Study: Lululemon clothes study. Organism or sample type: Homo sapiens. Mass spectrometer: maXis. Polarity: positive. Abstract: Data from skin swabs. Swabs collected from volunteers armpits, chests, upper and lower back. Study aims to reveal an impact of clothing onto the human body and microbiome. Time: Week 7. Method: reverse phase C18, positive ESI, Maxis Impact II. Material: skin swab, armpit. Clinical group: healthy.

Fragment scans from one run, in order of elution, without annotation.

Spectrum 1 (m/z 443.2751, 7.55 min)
Intense: m/z 249.0673, 308.1097, 443.2773
Moderate: m/z 85.0679, 115.1104, 132.9787, 133.0866, 163.9624, 173.1479, 176.1375, 183.0763, 189.0113, 191.0220, 194.0188, 208.0271, 208.9904, 209.0278, 246.0624, 249.0624, 266.0568, 305.0837, 306.1102, 357.7124, 363.1567, 367.1506, 405.1647, 407.1823, 425.1992

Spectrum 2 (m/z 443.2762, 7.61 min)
Intense: m/z 115.1120, 209.0309, 441.7729, 443.2770
Moderate: m/z 115.0894, 173.1214, 173.1528, 174.0744, 176.1399, 193.0175, 195.0184, 211.1028, 213.0197, 244.0466, 247.0247, 249.0607, 260.1645, 264.0786, 265.1639, 288.7997, 289.0840, 307.1046, 308.1221, 320.1648, 362.1524, 365.1172, 405.1349, 420.1997

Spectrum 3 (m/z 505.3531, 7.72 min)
Intense: m/z 99.0793, 100.0834, 115.0758, 117.0918, 157.1222, 175.1331, 233.1757
Moderate: m/z 81.0306, 85.1045, 101.0981, 118.0933, 157.0958, 158.1254, 176.1366, 191.1332, 199.1250, 215.1608, 217.1962, 231.1564, 273.2001, 276.1617, 291.2155, 331.2410, 349.2547, 353.2319, 371.2424, 390.2642, 407.3005

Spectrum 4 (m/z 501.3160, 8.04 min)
Intense: m/z 115.0784, 115.1109, 117.0932, 173.1548, 175.1336, 176.1369, 291.2162, 501.3190
Moderate: m/z 87.0506, 99.0806, 118.0991, 165.0284, 173.1187, 175.0327, 193.0197, 209.0087, 231.1982, 233.1711, 263.0446, 289.0994, 290.1738, 307.1071, 309.0862, 361.7217, 366.1514, 407.2808, 423.1881, 499.8149

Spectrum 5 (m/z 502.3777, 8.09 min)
Intense: m/z 115.1115, 117.0909, 175.1331
Moderate: m/z 173.1540, 233.1745, 291.2168
Faint: m/z 99.0803, 101.0957, 115.0743, 116.1126, 118.0946, 135.1022, 157.1200, 159.1366, 174.1566, 176.1362, 231.1964, 234.1765, 349.2572, 367.2667

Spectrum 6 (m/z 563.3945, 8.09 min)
Intense: m/z 117.0909, 157.1217
Moderate: m/z 81.0313, 99.0810, 101.0966, 115.0757, 175.1321, 176.1346, 206.1381, 215.1645, 233.1737, 235.1631, 273.2036, 429.2821
Faint: m/z 100.0846, 118.0939, 177.1150, 291.2150, 331.2506, 349.2547, 353.2270, 354.2333, 371.2436, 427.2693, 465.3362, 487.3271, 527.3553, 541.8221

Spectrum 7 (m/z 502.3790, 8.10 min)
Intense: m/z 115.1120, 117.0915, 175.1334
Moderate: m/z 173.1535, 233.1755
Faint: m/z 99.0797, 101.0967, 108.0868, 115.0757, 118.0947, 135.1009, 174.1558, 176.1362, 231.1939, 234.1787, 291.2170, 349.2604

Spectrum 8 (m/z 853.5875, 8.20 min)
Intense: m/z 851.6076
Moderate: m/z 173.1536, 329.1945, 331.2029, 771.6124
Faint: m/z 801.4917, 851.0367

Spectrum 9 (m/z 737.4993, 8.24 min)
Intense: m/z 735.5220
Moderate: m/z 87.0468, 100.0821, 101.0967, 145.1243, 173.1592, 201.1180, 227.2009, 231.1654, 242.8547, 271.1526, 291.2226, 367.1844, 414.3723, 465.3308, 524.3522, 525.3331, 539.8234, 544.0096, 561.4116, 603.9086, 620.8115, 671.3450, 674.4756, 705.9384, 714.8290, 719.0628, 737.4930

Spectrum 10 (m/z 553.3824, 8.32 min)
Intense: m/z 173.1554, 553.3837
Moderate: m/z 115.1129, 175.1325
Faint: m/z 81.0296, 97.1006, 99.0768, 101.0955, 115.0776, 117.0909, 174.1582, 197.1199, 214.1561, 215.1383, 231.1928, 232.1331, 272.7003, 289.2442, 301.7159, 329.2335, 389.2544, 443.2911, 487.3166, 503.3516, 542.9344, 550.3746, 551.3658

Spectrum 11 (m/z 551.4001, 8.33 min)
Intense: m/z 115.1120, 173.1537
Moderate: m/z 115.1363, 116.1144, 117.0903, 174.1549, 175.1373, 185.1379, 214.1646, 231.1970, 233.1750, 389.2532
Faint: m/z 139.0646, 234.1826, 243.1839, 280.1666, 291.2066, 301.2007, 312.0524, 397.7567, 425.3258, 541.4088, 541.4459, 542.8955, 543.3893, 547.7291

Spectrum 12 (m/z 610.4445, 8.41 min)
Intense: m/z 99.0818, 117.0910, 157.1229, 175.1350
Moderate: m/z 115.0759, 118.0948, 132.1011, 135.1003, 166.1223, 173.1196, 233.1752, 291.2157, 349.2570, 409.2842
Faint: m/z 101.0973, 116.0835, 158.1292, 173.1694, 175.1130, 176.1378, 191.1233, 215.1753, 216.1481, 242.1755, 279.2130, 292.2532, 552.3650, 553.3483

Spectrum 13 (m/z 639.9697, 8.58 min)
Intense: m/z 117.0930, 118.0907, 157.1234, 175.1340, 233.1749, 291.2169
Moderate: m/z 87.0467, 97.0687, 99.0784, 101.1006, 115.0776, 116.0770, 117.1307, 120.0999, 133.0871, 146.1143, 158.1229, 159.1250, 173.1143, 176.1396, 215.1657, 234.1755, 273.2058, 347.2450, 349.2609, 350.2611, 425.3034, 622.6234

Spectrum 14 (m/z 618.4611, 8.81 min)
Intense: m/z 115.1124, 117.0916, 173.1540, 175.1334, 233.1751
Moderate: m/z 115.0758, 231.1943, 291.2171
Faint: m/z 99.0810, 101.0971, 116.1145, 118.0950, 135.1018, 157.1245, 159.1386, 174.1580, 176.1384, 234.1825, 292.2184, 349.2594, 350.2661, 407.2997, 465.3435, 483.3544

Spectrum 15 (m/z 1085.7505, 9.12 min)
Intense: m/z 1083.7618
Moderate: m/z 285.1606, 365.2936, 1071.2446, 1081.7876, 1083.4680, 1083.8330
Faint: m/z 872.8497

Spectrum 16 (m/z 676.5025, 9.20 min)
Intense: m/z 115.1108, 117.0911, 173.1538, 175.1338, 233.1754
Moderate: m/z 101.0955, 115.0768, 116.1158, 159.1399, 174.1540, 176.1358, 231.1944, 234.1767, 291.2147, 292.2214, 349.2574, 408.3054, 465.3344, 466.3431
Faint: m/z 135.1037, 177.1378, 231.1578, 249.2116, 407.3071, 409.3061, 425.3066, 523.3889, 599.4357

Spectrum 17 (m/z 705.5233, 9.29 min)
Intense: m/z 115.1121, 117.0913, 173.1541, 175.1333, 233.1753
Moderate: m/z 101.0949, 115.0757, 116.1165, 159.1355, 231.1964, 251.1838, 291.2159, 349.2567, 407.3015
Faint: m/z 99.0810, 135.1005, 174.1563, 176.1341, 191.1658, 231.1599, 232.1996, 234.1802, 289.2374, 367.2706, 465.3452, 483.3540, 523.3915, 640.4703

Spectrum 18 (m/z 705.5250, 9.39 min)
Intense: m/z 115.1119, 117.0914, 173.1525, 175.1330, 233.1742
Moderate: m/z 99.0793, 101.0958, 115.0778, 135.0988, 159.1368, 231.1947, 291.2170, 349.2574, 407.2980, 523.3832
Faint: m/z 79.0686, 92.1088, 174.1583, 176.1371, 215.1608, 231.1622, 234.1783, 261.2072, 289.2388, 309.2250, 367.2627, 465.3445, 581.4312

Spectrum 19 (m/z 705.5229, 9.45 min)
Intense: m/z 115.1110, 117.0916, 173.1531, 175.1328
Moderate: m/z 101.0957, 115.0761, 159.1383, 231.1966, 233.1747, 234.1815, 291.2173, 349.2546, 465.3416
Faint: m/z 99.0796, 135.1026, 173.1195, 173.9483, 176.1375, 191.1285, 191.1639, 289.2371, 309.2239, 365.2934, 367.2670, 407.2956, 408.3051, 480.3516, 541.3859

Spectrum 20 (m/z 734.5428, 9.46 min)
Intense: m/z 115.1114, 117.0912, 173.1532, 175.1333, 233.1718
Moderate: m/z 101.0961, 115.0755, 116.1143, 135.1031, 174.1572, 231.1950, 234.1796, 291.2151, 350.2684, 407.3017
Faint: m/z 87.0427, 118.0954, 146.1141, 176.1358, 217.1815, 249.2045, 289.2374, 292.2214, 349.2619, 367.2706, 466.3596, 524.3812, 697.5061

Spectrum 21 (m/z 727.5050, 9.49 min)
Intense: m/z 727.5056
Moderate: m/z 159.1409, 173.1587, 174.1664, 233.1676, 289.2408, 301.2163, 329.2121, 679.4537, 717.0070, 725.0120, 725.5268
Faint: m/z 369.2511, 391.2992, 429.2836, 601.1895, 601.4288, 659.4669, 718.8425

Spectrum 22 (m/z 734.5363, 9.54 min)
Intense: m/z 115.1127, 117.0911, 173.1528, 175.1323, 233.1739
Moderate: m/z 115.0768, 118.0942, 176.1353, 231.1938, 291.2177, 349.2564, 407.2575, 407.3006
Faint: m/z 97.0647, 99.0820, 101.0980, 115.1539, 159.1258, 203.1675, 204.1537, 233.2224, 247.1987, 289.2415, 425.2974, 465.3443, 483.4029, 523.3705, 716.2765

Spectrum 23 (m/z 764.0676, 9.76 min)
Intense: m/z 115.1118, 117.0909, 173.1533, 175.1335, 233.1754
Moderate: m/z 101.0961, 115.0755, 159.1394, 174.1580, 231.1965, 232.1966, 234.1786, 289.2372, 291.2142, 309.2269, 407.2970, 465.3409
Faint: m/z 176.1347, 191.1617, 231.1572, 275.2214, 292.2185, 349.2600, 367.2721, 466.3526, 523.3903, 581.4344, 639.4644

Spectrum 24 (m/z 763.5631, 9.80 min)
Intense: m/z 115.1114, 117.0894, 173.1535, 175.1327, 233.1744
Moderate: m/z 97.0647, 101.0949, 115.0759, 116.1204, 141.1191, 155.1069, 157.1217, 174.1582, 176.1404, 217.1765, 231.1929, 231.2799, 232.1711, 232.2015, 234.1801, 289.2372, 291.1845, 291.2135, 347.2778, 350.2622, 367.2598, 407.2995
Faint: m/z 118.0980

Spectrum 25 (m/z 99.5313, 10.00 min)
Intense: m/z 79.0172, 88.0235, 97.0285
Moderate: m/z 88.0024, 90.9732, 97.0088
